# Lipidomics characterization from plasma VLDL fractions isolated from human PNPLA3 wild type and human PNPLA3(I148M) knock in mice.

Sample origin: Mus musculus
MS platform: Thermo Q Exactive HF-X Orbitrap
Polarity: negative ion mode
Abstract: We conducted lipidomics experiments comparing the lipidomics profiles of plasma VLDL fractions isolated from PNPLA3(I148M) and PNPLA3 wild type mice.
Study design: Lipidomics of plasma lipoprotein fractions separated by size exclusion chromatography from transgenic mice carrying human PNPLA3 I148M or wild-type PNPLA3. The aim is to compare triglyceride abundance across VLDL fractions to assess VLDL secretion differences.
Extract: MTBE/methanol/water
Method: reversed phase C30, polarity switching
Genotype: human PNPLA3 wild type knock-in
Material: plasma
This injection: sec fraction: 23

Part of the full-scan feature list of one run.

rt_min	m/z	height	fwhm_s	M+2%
12.04	311.169	7.9e4	20	-
12.05	207.931	8.1e4	9	-
12.05	304.914	7.8e4	11	-
12.05	325.184	7.8e4	11	-
12.05	362.876	6.8e4	19	-
12.05	616.870	6.3e4	9	-
12.07	812.628	9.5e4	25	-
12.07	212.965	5.0e4	9	-
12.08	747.612	1.8e5	33	-
12.10	582.883	7.3e4	4	-
12.11	843.593	7.6e4	7	-
12.13	453.432	6.3e4	9	-
12.16	624.860	1.2e5	16	-
12.16	243.060	9.1e4	75	-
12.17	313.046	5.0e4	6	-
12.19	236.930	6.9e4	6	-
12.20	815.556	1.3e5	8	-
12.20	552.943	1.2e5	9	-
12.20	986.538	1.2e5	11	-
12.20	582.909	8.8e4	19	-
12.20	790.540	6.9e4	7	-
12.20	540.924	6.5e4	16	-
12.22	606.849	1.9e5	21	-
12.22	610.843	1.1e5	15	-
12.22	554.939	6.8e4	9	-
12.22	212.646	6.5e4	5	-
12.23	574.884	1.7e5	9	-
12.23	550.945	9.5e4	11	-
12.23	652.829	9.3e4	13	-
12.23	616.870	7.6e4	7	-
12.23	216.118	7.4e4	23	-
12.24	753.543	8.5e4	6	-
12.24	851.615	7.8e4	8	-
12.24	212.641	7.0e4	7	-
12.24	329.159	5.4e4	6	-
12.26	212.979	1.8e5	25	-
12.26	519.919	1.7e5	19	-
12.26	224.818	1.4e5	41	-
12.26	453.432	1.1e5	28	-
12.26	262.990	9.7e4	42	-
